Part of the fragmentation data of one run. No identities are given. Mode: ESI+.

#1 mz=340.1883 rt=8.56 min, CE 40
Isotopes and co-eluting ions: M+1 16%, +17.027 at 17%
    340.189,1000
    326.135,19
    312.184,55
    309.178,17
    300.984,19
    300.951,39
    294.174,24
    272.946,27
    244.087,17
    230.092,19
    204.959,29
    90.977,110
    88.953,17
    86.965,15
    80.948,42
    62.982,19
    57.071,18

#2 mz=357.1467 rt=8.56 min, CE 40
    357.148,995
    342.997,40
    339.346,46
    338.343,54
    321.240,178
    311.190,51
    300.960,46
    293.178,21
    288.922,632
    287.007,122
    285.010,29
    270.976,61
    269.978,16
    220.935,534
    176.870,16
    169.087,23
    107.052,32
    100.076,19
    93.055,29
    91.058,165
    90.977,1000
    75.044,37
    74.047,23
    73.047,179
    64.978,16
    61.011,20
    58.961,14
    56.966,19

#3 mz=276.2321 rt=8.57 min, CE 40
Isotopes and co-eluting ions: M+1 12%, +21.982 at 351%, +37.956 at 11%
    259.205,1000
    241.195,357
    196.112,393
    161.133,331
    159.117,436
    149.132,357
    149.012,752
    147.117,364
    147.031,305
    145.101,328
    135.117,622
    133.101,344
    131.001,726
    121.101,505
    119.086,910
    109.101,223
    107.086,635
    105.070,571
    95.086,533
    93.070,879
    91.055,355
    84.960,208
    83.086,248
    81.070,597
    79.055,650
    69.070,375
    67.055,547
    55.055,344

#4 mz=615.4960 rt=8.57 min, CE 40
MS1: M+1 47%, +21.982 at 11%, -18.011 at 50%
    615.492,1000
    488.423,32
    317.124,28
    300.960,245
    127.890,30
    67.055,33
    52.981,37

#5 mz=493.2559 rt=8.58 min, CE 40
    493.255,1000
    463.304,35
    461.289,95
    357.148,51
    356.908,38
    307.947,18
    300.985,96
    300.940,68
    289.925,38
    288.922,889
    275.925,20
    226.952,44
    221.938,22
    220.935,329
    197.006,17
    158.965,27
    90.977,726

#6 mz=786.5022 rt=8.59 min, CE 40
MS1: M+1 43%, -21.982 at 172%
    786.499,1000
    463.220,592
    462.207,82
    461.204,798
    432.224,36
    401.182,30
    400.684,25
    319.189,28
    313.275,27
    300.978,98
    293.714,29
    213.880,146
    213.854,311
    198.975,37
    185.077,40
    184.074,902
    176.992,41
    172.952,30
    154.942,93
    142.948,143
    136.931,63
    125.000,128
    124.938,699
    86.097,191
    60.081,33
    60.076,23

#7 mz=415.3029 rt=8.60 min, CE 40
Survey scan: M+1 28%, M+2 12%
    415.304,1000
    405.158,12
    403.079,10
    387.150,9
    345.977,14
    344.977,69
    339.221,26
    319.192,12
    300.950,14
    288.923,23
    278.895,27
    220.936,31
    133.103,9
    120.089,18
    119.086,321
    109.101,9
    107.086,9
    95.086,11
    91.058,31
    90.977,60
    86.097,12
    81.071,9
    80.948,35
    73.047,39
    64.978,10
    62.982,8
    56.965,15
    55.058,9

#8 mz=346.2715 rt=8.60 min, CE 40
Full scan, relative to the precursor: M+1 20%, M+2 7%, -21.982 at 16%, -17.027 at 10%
    346.274,1000
    329.245,34
    300.958,24
    288.924,10
    278.893,15
    215.978,84
    185.044,13
    170.021,16
    135.080,11
    94.930,8
    90.977,25
    80.948,46
    62.982,10
    56.965,9

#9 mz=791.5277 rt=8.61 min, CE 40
    709.969,25
    570.098,13
    535.286,35
    511.288,21
    461.204,50
    455.218,12
    437.202,36
    422.130,12
    325.213,27
    300.970,88
    282.942,14
    216.985,65
    199.978,24
    199.020,16
    198.995,22
    198.974,1000
    198.953,24
    176.993,55
    142.948,15
    124.938,78
    121.101,13
    95.086,28
    87.949,13
    87.944,25
    87.939,18
    81.070,14
    71.086,12
    67.055,18

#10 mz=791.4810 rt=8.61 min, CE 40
    710.035,31
    535.288,30
    511.289,23
    510.580,11
    506.886,10
    461.206,48
    437.206,36
    365.105,12
    343.208,11
    337.276,12
    325.212,15
    305.849,11
    301.212,23
    300.976,67
    216.985,48
    198.974,1000
    176.993,47
    142.949,16
    124.937,84
    95.086,19
    87.944,23
    87.939,19
    85.029,12
    81.071,18
    67.055,14

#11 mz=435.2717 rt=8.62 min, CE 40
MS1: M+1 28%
    435.271,1000
    412.208,27
    333.172,13
    312.932,10
    300.951,19
    214.242,14
    180.778,9
    154.941,13
    136.931,15
    111.999,9
    90.977,16
    82.945,11
    64.978,11
    62.905,10

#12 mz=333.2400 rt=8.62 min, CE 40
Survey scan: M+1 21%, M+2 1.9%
    333.240,1000
    305.180,7
    301.213,23
    301.141,10
    301.076,11
    300.969,29
    264.962,8
    236.965,6
    135.003,45
    62.982,8
    56.966,7

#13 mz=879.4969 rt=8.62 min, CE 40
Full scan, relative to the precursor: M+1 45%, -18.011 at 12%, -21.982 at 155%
    879.498,380
    869.687,11
    514.864,12
    461.204,41
    437.205,32
    380.842,10
    334.768,11
    305.001,39
    300.962,29
    287.994,20
    286.990,1000
    283.020,16
    268.980,70
    215.914,22
    215.888,102
    142.948,28
    124.938,63
    67.055,11

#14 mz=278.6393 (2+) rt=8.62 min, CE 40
    317.179,218
    278.639,1000
    269.634,124
    250.939,197
    240.100,157
    232.928,430
    219.057,243
    214.918,115
    213.383,145
    201.047,283
    186.923,85
    184.074,285
    158.928,230
    157.538,336
    149.023,313
    148.532,230
    138.530,139
    129.524,298
    125.000,101
    112.991,119
    104.107,248
    95.086,101
    86.097,131
    84.960,195
    81.070,119
    80.948,224
    67.055,96
    56.966,97

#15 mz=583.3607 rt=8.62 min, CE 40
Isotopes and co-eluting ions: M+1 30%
    583.361,1000
    527.928,11
    497.772,13
    410.663,11
    300.980,44
    299.371,12
    196.006,12
    185.091,10
    110.948,11
    90.977,15
    64.978,18

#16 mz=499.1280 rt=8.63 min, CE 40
    499.127,1000
    467.348,87
    466.338,130
    456.219,33
    362.927,30
    337.273,23
    300.959,60
    294.937,16
    227.956,17
    226.952,761
    214.081,24
    214.056,201
    164.930,25
    158.964,285
    129.055,12
    107.939,14
    95.086,15
    90.977,653
    81.070,27
    70.923,13
    67.055,16
    62.982,16

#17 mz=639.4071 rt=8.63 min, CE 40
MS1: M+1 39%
    639.403,1000
    567.452,16
    553.297,51
    460.188,48
    459.188,259
    455.487,17
    300.983,41
    300.941,37
    287.146,22
    286.990,161
    243.119,17
    199.094,30
    184.109,16
    171.062,21
    155.068,21
    147.975,13
    127.037,34
    124.937,21
    111.042,37
    83.010,16
    71.042,25
    65.090,13

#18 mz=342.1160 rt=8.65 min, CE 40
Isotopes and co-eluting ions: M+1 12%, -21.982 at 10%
    342.116,1000
    300.981,11
    283.264,7
    274.213,7
    181.050,7
    90.977,19
    81.071,6

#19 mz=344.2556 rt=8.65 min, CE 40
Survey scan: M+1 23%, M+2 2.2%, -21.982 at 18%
    344.256,1000
    300.969,6

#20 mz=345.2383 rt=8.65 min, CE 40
    300.955,1000

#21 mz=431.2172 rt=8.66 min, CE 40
    431.217,1000
    407.703,24
    387.191,12
    361.027,17
    344.975,30
    300.966,17
    295.165,9
    285.243,98
    227.955,24
    226.952,661
    176.992,11
    165.091,73
    158.964,271
    146.982,146
    109.101,14
    97.101,13
    95.086,26
    91.058,33
    90.977,649
    85.101,20
    83.086,14
    81.070,15
    73.047,25
    71.086,31
    69.070,17
    67.055,9
    57.071,51
    55.055,8

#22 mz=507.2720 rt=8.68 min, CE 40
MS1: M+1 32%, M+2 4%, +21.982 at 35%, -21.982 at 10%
    507.265,1000
    421.219,13
    359.182,12
    300.948,14
    171.064,10
    155.068,12
    104.108,6
    83.011,8

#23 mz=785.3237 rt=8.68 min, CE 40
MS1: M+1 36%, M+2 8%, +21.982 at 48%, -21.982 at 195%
    739.318,169
    710.783,38
    563.248,35
    477.089,259
    462.209,35
    461.203,47
    401.198,76
    343.031,35
    337.205,32
    319.193,41
    315.036,201
    300.956,100
    213.005,33
    206.994,50
    192.978,134
    185.078,53
    184.073,1000
    180.978,81
    172.952,35
    170.994,66
    154.942,42
    146.982,40
    138.968,89
    136.931,53
    125.000,199
    124.937,50
    120.957,32
    86.097,234

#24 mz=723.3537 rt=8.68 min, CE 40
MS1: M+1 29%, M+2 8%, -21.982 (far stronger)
    723.353,309
    599.502,66
    577.519,26
    462.123,27
    461.123,570
    443.114,139
    422.135,55
    421.227,20
    421.198,26
    421.132,1000
    300.974,55
    299.072,97
    281.061,44
    267.046,105
    259.079,314
    213.899,223
    207.026,23
    189.014,30
    165.015,17
    165.001,17
    147.003,43
    146.982,101
    137.018,32
    135.003,58
    119.008,19
    116.993,68
    104.993,188
    62.982,32

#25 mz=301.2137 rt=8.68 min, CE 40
    301.210,1000
    245.079,45
    164.107,20

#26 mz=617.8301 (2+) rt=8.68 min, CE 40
    1131.552,78
    717.337,248
    617.831,917
    536.806,71
    519.326,102
    518.325,518
    500.313,88
    455.107,117
    437.097,86
    337.205,76
    321.050,339
    319.194,142
    293.054,226
    279.039,123
    261.028,182
    219.018,93
    201.007,83
    189.008,78
    184.073,1000
    170.996,232
    158.997,211
    131.002,129
    125.000,237
    112.991,140
    110.976,73
    104.107,806
    98.976,254
    86.097,305

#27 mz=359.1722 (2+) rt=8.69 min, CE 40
    359.172,1000
    337.204,20
    319.195,38
    311.065,21
    293.054,90
    278.647,37
    278.146,145
    228.057,30
    219.052,34
    219.018,18
    217.038,21
    203.023,25
    191.023,33
    158.997,38
    156.036,46
    149.012,78
    147.031,84
    131.002,184
    112.991,30
    98.976,48
    97.029,27
    95.086,53
    93.070,18
    81.070,71
    73.029,27
    69.071,30
    67.055,73
    55.055,28

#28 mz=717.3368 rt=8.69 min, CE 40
    717.342,1000
    455.107,177
    437.097,147
    337.203,74
    321.049,510
    319.196,111
    311.064,84
    300.951,83
    293.055,310
    279.038,82
    275.046,77
    261.029,120
    219.018,102
    203.023,54
    191.023,54
    189.007,79
    177.007,88
    173.013,56
    170.997,292
    158.997,243
    149.012,146
    143.002,76
    131.002,267
    128.986,57
    112.991,172
    110.976,147
    98.976,326
    56.966,87

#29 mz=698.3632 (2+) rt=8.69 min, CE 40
    698.359,1000
    618.334,69
    617.839,350
    617.337,564
    536.808,52
    536.309,154
    359.674,193
    359.172,855
    337.204,80
    319.195,101
    311.063,68
    293.055,207
    278.645,68
    278.146,266
    228.058,86
    219.052,107
    216.803,135
    203.022,63
    197.119,85
    191.022,70
    170.996,59
    158.996,96
    156.036,125
    149.012,168
    147.031,225
    131.002,310
    98.976,111
    97.029,76

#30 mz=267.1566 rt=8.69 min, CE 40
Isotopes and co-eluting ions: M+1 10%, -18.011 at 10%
    267.156,1000
    214.838,11
    184.074,12
    136.061,27
    109.101,11
    95.086,16
    83.086,10
    69.070,13

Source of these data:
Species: Triticum aestivum
Mass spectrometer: Thermo Q Exactive HF-X Orbitrap
Sample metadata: method: positive polarity, C18; strain: Zhoumai 22; extract: 80% methanol; material: grain; cultivar: ZM22; sample source: wheat grains
Data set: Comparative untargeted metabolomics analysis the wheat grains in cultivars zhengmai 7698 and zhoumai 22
